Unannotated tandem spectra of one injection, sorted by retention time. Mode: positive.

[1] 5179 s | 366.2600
mz 253.289; y 6
mz 274.195; y 6
mz 279.173; y 6
mz 281.275; y 9
mz 282.247; y 8
mz 284.830; y 6
mz 294.362; y 13
mz 307.360; y 6
mz 308.322; y 13
mz 309.270; y 14
mz 323.206; y 11
mz 324.294; y 19
mz 348.381; y 100
mz 349.372; y 51

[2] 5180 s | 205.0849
mz 60.022; y 2
mz 87.950; y 3
mz 97.061; y 8
mz 104.111; y 5
mz 147.131; y 10
mz 149.043; y 100
mz 163.111; y 45
mz 182.137; y 4
mz 187.174; y 17
mz 188.955; y 2

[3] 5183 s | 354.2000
mz 103.093; y 100
mz 175.140; y 59

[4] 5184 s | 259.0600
mz 156.203; y 11
mz 157.177; y 8
mz 162.191; y 100
mz 162.997; y 9
mz 174.070; y 10
mz 185.166; y 99
mz 186.036; y 6
mz 200.188; y 29
mz 212.140; y 16
mz 213.210; y 13
mz 215.199; y 11
mz 217.121; y 36
mz 225.252; y 11
mz 229.261; y 46

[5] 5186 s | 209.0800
mz 149.057; y 77
mz 149.965; y 5
mz 152.145; y 28
mz 153.033; y 5
mz 165.155; y 5
mz 166.184; y 5
mz 167.098; y 52
mz 167.887; y 4
mz 191.097; y 100
mz 192.138; y 13

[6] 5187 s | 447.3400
mz 141.162; y 74
mz 149.104; y 7
mz 235.262; y 17
mz 289.294; y 100
mz 307.291; y 43
mz 363.189; y 7
mz 387.310; y 16
mz 389.408; y 14
mz 403.046; y 4
mz 418.657; y 4
mz 428.527; y 5
mz 429.485; y 49
mz 430.393; y 11
mz 431.295; y 53

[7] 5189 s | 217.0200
mz 72.066; y 11
mz 113.021; y 16
mz 114.089; y 33
mz 127.003; y 19
mz 130.161; y 11
mz 135.180; y 28
mz 139.079; y 25
mz 173.218; y 99
mz 174.155; y 100
mz 176.163; y 75
mz 176.923; y 14
mz 202.138; y 18

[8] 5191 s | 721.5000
mz 184.104; y 57
mz 595.546; y 41
mz 597.781; y 43
mz 623.659; y 20
mz 636.419; y 28
mz 637.452; y 16
mz 661.737; y 31
mz 663.738; y 36
mz 677.549; y 18
mz 685.453; y 14
mz 691.047; y 14
mz 702.974; y 40
mz 703.877; y 100
mz 704.762; y 41

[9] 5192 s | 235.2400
mz 138.143; y 78
mz 139.021; y 5
mz 152.197; y 3
mz 153.166; y 21
mz 160.980; y 4
mz 175.167; y 19
mz 176.142; y 5
mz 178.227; y 100
mz 191.236; y 6
mz 192.246; y 11
mz 193.118; y 55
mz 207.221; y 6
mz 217.187; y 38
mz 218.193; y 11

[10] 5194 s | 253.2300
mz 113.154; y 3
mz 114.117; y 3
mz 135.161; y 2
mz 136.902; y 3
mz 141.175; y 16
mz 153.170; y 31
mz 167.181; y 4
mz 180.221; y 55
mz 195.242; y 9
mz 196.226; y 100
mz 211.192; y 16
mz 236.275; y 72

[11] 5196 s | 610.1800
mz 149.045; y 33
mz 221.084; y 42
mz 239.094; y 24
mz 281.051; y 21
mz 285.009; y 92
mz 296.331; y 84
mz 297.334; y 89
mz 299.061; y 39
mz 352.393; y 64
mz 353.396; y 100
mz 355.069; y 83
mz 400.984; y 17
mz 591.662; y 93
mz 592.666; y 17

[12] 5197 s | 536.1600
mz 149.045; y 42
mz 167.055; y 15
mz 221.083; y 10
mz 223.063; y 10
mz 281.051; y 57
mz 299.061; y 100
mz 320.919; y 12
mz 344.975; y 15
mz 358.842; y 9
mz 359.028; y 16
mz 415.036; y 53
mz 417.856; y 41
mz 451.861; y 10
mz 476.869; y 74

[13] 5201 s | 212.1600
mz 110.121; y 18
mz 110.869; y 4
mz 113.120; y 37
mz 126.098; y 81
mz 126.832; y 12
mz 142.180; y 3
mz 170.215; y 13
mz 177.226; y 3
mz 180.195; y 35
mz 194.204; y 100
mz 195.211; y 40
mz 200.219; y 2

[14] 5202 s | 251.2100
mz 137.167; y 3
mz 139.149; y 15
mz 149.161; y 2
mz 154.180; y 100
mz 154.910; y 5
mz 181.178; y 2
mz 191.213; y 13
mz 192.195; y 4
mz 233.272; y 35
mz 234.266; y 24

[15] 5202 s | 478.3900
mz 95.085; y 2
mz 102.128; y 6
mz 109.101; y 3
mz 123.116; y 3
mz 167.993; y 2
mz 263.900; y 11
mz 281.910; y 8
mz 304.904; y 16
mz 322.913; y 34
mz 359.837; y 4
mz 360.838; y 54
mz 418.854; y 12
mz 419.851; y 100
mz 437.864; y 4

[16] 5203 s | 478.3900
mz 347.342; y 12
mz 393.150; y 32
mz 415.462; y 12
mz 417.720; y 18
mz 419.664; y 14
mz 420.398; y 44
mz 421.327; y 16
mz 433.499; y 23
mz 437.507; y 10
mz 459.664; y 40
mz 460.505; y 100
mz 461.479; y 58
mz 462.527; y 11
mz 469.575; y 12

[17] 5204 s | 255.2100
mz 97.075; y 15
mz 125.133; y 26
mz 126.129; y 10
mz 135.181; y 12
mz 138.161; y 25
mz 150.132; y 9
mz 152.144; y 22
mz 156.143; y 50
mz 169.163; y 10
mz 196.176; y 100
mz 211.229; y 20
mz 213.262; y 38
mz 219.277; y 94
mz 227.181; y 10

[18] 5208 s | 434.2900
mz 178.158; y 14
mz 290.321; y 17
mz 322.305; y 26
mz 323.171; y 60
mz 325.191; y 32
mz 349.155; y 23
mz 350.162; y 15
mz 374.338; y 80
mz 375.277; y 29
mz 376.325; y 60
mz 390.325; y 17
mz 392.321; y 18
mz 398.218; y 22
mz 417.454; y 100

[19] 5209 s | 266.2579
mz 123.083; y 2
mz 138.165; y 2
mz 167.219; y 100
mz 167.995; y 7
mz 169.185; y 9
mz 195.158; y 9
mz 206.231; y 13
mz 237.764; y 4

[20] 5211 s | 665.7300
mz 553.528; y 14
mz 580.369; y 5
mz 605.755; y 8
mz 606.987; y 6
mz 607.873; y 10
mz 608.642; y 17
mz 609.586; y 100
mz 630.710; y 16
mz 647.044; y 61
mz 647.985; y 60
mz 648.849; y 21

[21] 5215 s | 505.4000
mz 281.187; y 8
mz 283.304; y 8
mz 420.103; y 12
mz 421.101; y 9
mz 443.460; y 8
mz 445.460; y 32
mz 447.347; y 24
mz 448.691; y 8
mz 461.259; y 8
mz 463.405; y 17
mz 469.703; y 14
mz 487.570; y 100
mz 488.669; y 27
mz 497.163; y 26

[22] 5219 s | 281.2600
mz 123.133; y 4
mz 124.147; y 5
mz 125.118; y 3
mz 139.180; y 5
mz 151.178; y 6
mz 164.208; y 3
mz 182.218; y 29
mz 184.237; y 4
mz 207.202; y 35
mz 221.283; y 19
mz 223.282; y 10
mz 225.192; y 7
mz 249.842; y 3
mz 263.332; y 100

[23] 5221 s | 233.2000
mz 135.156; y 12
mz 136.139; y 9
mz 149.154; y 13
mz 163.163; y 13
mz 173.120; y 76
mz 174.040; y 12
mz 175.154; y 10
mz 176.145; y 67
mz 177.161; y 22
mz 187.206; y 20
mz 192.209; y 9
mz 197.232; y 7
mz 215.161; y 100
mz 218.215; y 20

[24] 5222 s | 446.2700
mz 275.230; y 4
mz 342.223; y 10
mz 361.307; y 15
mz 362.191; y 4
mz 364.870; y 5
mz 386.395; y 9
mz 388.307; y 21
mz 403.437; y 5
mz 411.361; y 15
mz 427.820; y 8
mz 428.477; y 24
mz 429.355; y 31
mz 430.291; y 100
mz 437.259; y 4

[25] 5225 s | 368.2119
mz 133.155; y 10
mz 153.828; y 5
mz 284.190; y 10
mz 287.236; y 9
mz 292.353; y 5
mz 308.342; y 17
mz 309.359; y 14
mz 323.167; y 7
mz 324.366; y 16
mz 331.182; y 10
mz 332.272; y 5
mz 333.376; y 9
mz 350.373; y 100
mz 351.385; y 44

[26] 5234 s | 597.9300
mz 443.398; y 12
mz 447.511; y 12
mz 491.472; y 13
mz 513.242; y 57
mz 519.712; y 11
mz 526.681; y 13
mz 537.414; y 28
mz 538.349; y 51
mz 539.451; y 32
mz 540.493; y 20
mz 562.720; y 14
mz 579.662; y 100
mz 580.610; y 88
mz 581.688; y 97

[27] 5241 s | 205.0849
mz 107.116; y 2
mz 109.132; y 7
mz 119.109; y 2
mz 132.168; y 3
mz 133.091; y 6
mz 140.062; y 3
mz 147.072; y 6
mz 147.900; y 5
mz 149.068; y 100
mz 163.102; y 38
mz 164.093; y 3

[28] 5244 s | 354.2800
mz 103.107; y 100
mz 118.119; y 35
mz 175.171; y 62
mz 294.315; y 3
mz 337.319; y 39

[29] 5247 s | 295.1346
mz 138.175; y 8
mz 141.132; y 22
mz 155.089; y 5
mz 157.207; y 3
mz 193.203; y 5
mz 209.262; y 5
mz 211.105; y 5
mz 235.290; y 25
mz 237.267; y 24
mz 253.243; y 13
mz 267.267; y 4
mz 277.326; y 100
mz 278.337; y 96
mz 279.158; y 3

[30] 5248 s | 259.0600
mz 97.886; y 4
mz 126.992; y 4
mz 129.172; y 5
mz 168.092; y 6
mz 177.195; y 13
mz 185.162; y 100
mz 200.209; y 35
mz 203.193; y 25
mz 218.077; y 6
mz 224.115; y 7
mz 229.187; y 51
mz 239.141; y 4
mz 242.243; y 43
mz 243.134; y 8

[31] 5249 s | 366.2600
mz 95.085; y 38
mz 106.918; y 17
mz 127.118; y 16
mz 144.816; y 17
mz 150.069; y 17
mz 154.120; y 100
mz 252.238; y 15
mz 268.299; y 30
mz 308.037; y 19

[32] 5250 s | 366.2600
mz 252.262; y 6
mz 265.293; y 7
mz 275.330; y 5
mz 279.310; y 8
mz 281.338; y 11
mz 292.299; y 9
mz 306.164; y 43
mz 307.215; y 7
mz 308.311; y 37
mz 309.176; y 13
mz 324.283; y 19
mz 330.410; y 15
mz 348.352; y 100
mz 349.381; y 51

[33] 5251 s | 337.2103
mz 180.187; y 6
mz 186.078; y 5
mz 195.213; y 7
mz 225.266; y 5
mz 237.235; y 4
mz 239.271; y 5
mz 253.244; y 6
mz 263.329; y 3
mz 277.264; y 32
mz 283.242; y 8
mz 295.262; y 6
mz 301.336; y 14
mz 309.367; y 12
mz 319.390; y 100

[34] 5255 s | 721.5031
mz 184.114; y 47
mz 533.566; y 26
mz 594.786; y 24
mz 595.630; y 56
mz 597.739; y 51
mz 636.246; y 58
mz 660.764; y 23
mz 661.761; y 33
mz 662.639; y 23
mz 663.516; y 66
mz 679.753; y 24
mz 702.953; y 92
mz 703.845; y 100
mz 704.769; y 56

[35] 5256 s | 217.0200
mz 73.026; y 11
mz 111.103; y 8
mz 114.054; y 8
mz 129.131; y 4
mz 156.194; y 21
mz 157.158; y 100
mz 158.138; y 26
mz 161.209; y 17
mz 176.185; y 35
mz 183.149; y 6
mz 198.237; y 21
mz 199.166; y 67
mz 200.222; y 17
mz 209.032; y 5

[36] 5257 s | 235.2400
mz 118.149; y 100
mz 132.137; y 7
mz 136.145; y 4
mz 165.182; y 2
mz 175.195; y 5
mz 193.111; y 13
mz 217.248; y 12
mz 218.224; y 4

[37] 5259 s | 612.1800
mz 149.044; y 16
mz 221.084; y 21
mz 223.080; y 11
mz 239.094; y 13
mz 281.050; y 7
mz 285.009; y 13
mz 287.005; y 8
mz 299.061; y 13
mz 301.058; y 11
mz 355.069; y 64
mz 356.069; y 43
mz 357.066; y 100
mz 402.980; y 8
mz 417.033; y 14

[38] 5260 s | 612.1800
mz 281.159; y 6
mz 283.322; y 8
mz 355.208; y 56
mz 356.226; y 41
mz 357.186; y 100
mz 358.016; y 5
mz 373.223; y 11
mz 527.225; y 12
mz 552.480; y 7
mz 576.642; y 6
mz 579.393; y 9
mz 593.734; y 12
mz 594.698; y 17
mz 595.564; y 11

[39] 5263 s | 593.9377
mz 109.101; y 12
mz 133.086; y 18
mz 193.927; y 10
mz 231.871; y 12
mz 267.268; y 11
mz 309.325; y 26
mz 310.310; y 100
mz 327.336; y 52
mz 360.836; y 14
mz 419.851; y 35
mz 545.853; y 12
mz 560.873; y 10
mz 576.652; y 21
mz 577.131; y 24

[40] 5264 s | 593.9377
mz 327.666; y 14
mz 509.297; y 24
mz 511.882; y 12
mz 531.980; y 11
mz 533.763; y 28
mz 534.588; y 31
mz 535.585; y 22
mz 536.697; y 30
mz 551.673; y 12
mz 575.699; y 100
mz 576.715; y 91
mz 577.526; y 38
mz 584.955; y 18
mz 585.732; y 47

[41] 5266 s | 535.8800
mz 149.044; y 22
mz 167.055; y 9
mz 281.050; y 30
mz 299.061; y 50
mz 302.907; y 8
mz 320.919; y 19
mz 322.914; y 9
mz 344.976; y 9
mz 358.842; y 10
mz 415.035; y 30
mz 417.856; y 56
mz 434.860; y 11
mz 451.861; y 14
mz 476.869; y 100

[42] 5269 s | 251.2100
mz 97.119; y 8
mz 109.122; y 12
mz 117.160; y 9
mz 134.143; y 6
mz 150.144; y 7
mz 153.183; y 73
mz 175.209; y 23
mz 176.094; y 8
mz 191.176; y 100
mz 192.197; y 19
mz 195.230; y 33
mz 218.041; y 6

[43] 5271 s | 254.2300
mz 113.150; y 4
mz 139.181; y 71
mz 156.186; y 12
mz 169.163; y 7
mz 183.219; y 7
mz 193.164; y 5
mz 194.152; y 42
mz 197.253; y 64
mz 198.125; y 13
mz 210.185; y 12
mz 211.125; y 15
mz 212.177; y 25
mz 237.283; y 100
mz 238.135; y 4

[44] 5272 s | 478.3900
mz 102.127; y 3
mz 263.900; y 5
mz 281.910; y 3
mz 304.903; y 15
mz 322.914; y 34
mz 359.843; y 4
mz 360.838; y 27
mz 418.855; y 16
mz 419.851; y 100
mz 436.858; y 2
mz 437.862; y 3

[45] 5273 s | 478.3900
mz 360.897; y 22
mz 361.827; y 8
mz 363.449; y 11
mz 393.368; y 21
mz 394.215; y 18
mz 417.869; y 20
mz 418.656; y 23
mz 419.744; y 25
mz 420.734; y 17
mz 433.490; y 16
mz 443.514; y 19
mz 459.672; y 29
mz 460.526; y 100
mz 461.487; y 85

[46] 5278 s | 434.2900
mz 127.136; y 10
mz 276.263; y 11
mz 321.038; y 29
mz 323.125; y 52
mz 324.057; y 11
mz 325.131; y 14
mz 335.321; y 10
mz 349.242; y 10
mz 374.294; y 31
mz 375.162; y 10
mz 376.287; y 38
mz 377.366; y 13
mz 416.494; y 100
mz 417.507; y 54

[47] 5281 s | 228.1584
mz 124.131; y 5
mz 125.089; y 7
mz 128.141; y 84
mz 129.023; y 12
mz 153.003; y 10
mz 156.192; y 7
mz 165.192; y 10
mz 167.109; y 8
mz 170.186; y 44
mz 186.196; y 45
mz 186.901; y 25
mz 194.125; y 5
mz 211.188; y 100
mz 212.043; y 9

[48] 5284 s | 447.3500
mz 85.108; y 19
mz 99.091; y 16
mz 141.099; y 64
mz 148.989; y 6
mz 235.170; y 12
mz 289.240; y 100
mz 307.234; y 38
mz 361.931; y 7
mz 373.332; y 6
mz 387.423; y 10
mz 389.378; y 7
mz 429.460; y 33
mz 430.335; y 13
mz 431.233; y 32

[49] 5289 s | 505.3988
mz 281.290; y 7
mz 311.332; y 6
mz 388.417; y 6
mz 417.217; y 9
mz 420.336; y 8
mz 421.280; y 13
mz 443.675; y 6
mz 445.543; y 18
mz 447.380; y 14
mz 459.694; y 7
mz 463.330; y 16
mz 487.539; y 100
mz 488.521; y 13
mz 497.017; y 14

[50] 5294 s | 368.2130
mz 132.147; y 100
mz 283.332; y 2
mz 307.793; y 3
mz 310.377; y 3
mz 350.380; y 22
mz 351.389; y 9

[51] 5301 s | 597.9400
mz 495.586; y 12
mz 512.475; y 16
mz 513.360; y 60
mz 537.427; y 28
mz 538.037; y 36
mz 538.708; y 23
mz 539.654; y 34
mz 540.530; y 19
mz 553.578; y 13
mz 554.702; y 13
mz 561.623; y 15
mz 579.624; y 79
mz 580.680; y 87
mz 581.601; y 100

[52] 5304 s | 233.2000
mz 63.038; y 9
mz 97.034; y 9
mz 105.122; y 8
mz 121.116; y 17
mz 159.181; y 9
mz 163.196; y 27
mz 166.084; y 8
mz 173.060; y 100
mz 174.025; y 9
mz 175.035; y 40
mz 177.124; y 21
mz 191.224; y 41
mz 205.193; y 32
mz 218.101; y 31

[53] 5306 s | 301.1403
mz 118.137; y 11
mz 171.113; y 18
mz 179.117; y 16
mz 193.207; y 9
mz 204.887; y 8
mz 230.957; y 19
mz 242.154; y 11
mz 244.219; y 99
mz 245.096; y 21
mz 255.322; y 9
mz 259.242; y 30
mz 273.302; y 22
mz 283.333; y 69
mz 284.330; y 100

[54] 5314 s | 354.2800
mz 103.111; y 100
mz 118.150; y 43
mz 175.127; y 63
mz 175.896; y 3
mz 337.355; y 38

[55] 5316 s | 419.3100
mz 149.023; y 21
mz 335.831; y 3
mz 359.842; y 3
mz 360.838; y 100
mz 378.847; y 3

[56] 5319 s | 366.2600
mz 140.164; y 8
mz 284.238; y 13
mz 306.246; y 29
mz 308.310; y 22
mz 309.332; y 9
mz 322.999; y 16
mz 324.353; y 24
mz 330.358; y 7
mz 331.348; y 14
mz 339.196; y 7
mz 345.344; y 7
mz 347.361; y 8
mz 348.352; y 100
mz 349.348; y 59

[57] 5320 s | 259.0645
mz 98.083; y 12
mz 123.056; y 6
mz 133.093; y 4
mz 146.187; y 4
mz 157.197; y 6
mz 177.123; y 4
mz 185.133; y 100
mz 199.184; y 79
mz 200.186; y 40
mz 204.126; y 4
mz 214.102; y 6
mz 216.242; y 19
mz 219.137; y 4
mz 230.105; y 9

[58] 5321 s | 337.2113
mz 149.899; y 3
mz 169.118; y 3
mz 179.181; y 10
mz 211.123; y 5
mz 221.817; y 2
mz 234.260; y 2
mz 240.963; y 3
mz 249.245; y 2
mz 253.318; y 5
mz 301.332; y 7
mz 307.307; y 3
mz 319.381; y 100

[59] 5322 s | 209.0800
mz 110.052; y 3
mz 121.071; y 3
mz 123.158; y 3
mz 125.143; y 2
mz 149.145; y 73
mz 152.172; y 29
mz 153.201; y 6
mz 167.082; y 43
mz 191.095; y 100

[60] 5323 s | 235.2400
mz 113.128; y 4
mz 115.059; y 4
mz 124.131; y 4
mz 136.057; y 43
mz 139.055; y 8
mz 153.201; y 47
mz 174.202; y 9
mz 175.178; y 45
mz 176.082; y 14
mz 177.204; y 28
mz 193.121; y 100
mz 193.982; y 8
mz 217.222; y 92
mz 219.241; y 4

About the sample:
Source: Homo sapiens
Acquired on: LTQ Orbitrap Velos
Method: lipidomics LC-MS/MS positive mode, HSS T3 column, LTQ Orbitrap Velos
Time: 12 h
Material: primary human airway epithelial cells
Treatment: icMERS-CoV infection
Title: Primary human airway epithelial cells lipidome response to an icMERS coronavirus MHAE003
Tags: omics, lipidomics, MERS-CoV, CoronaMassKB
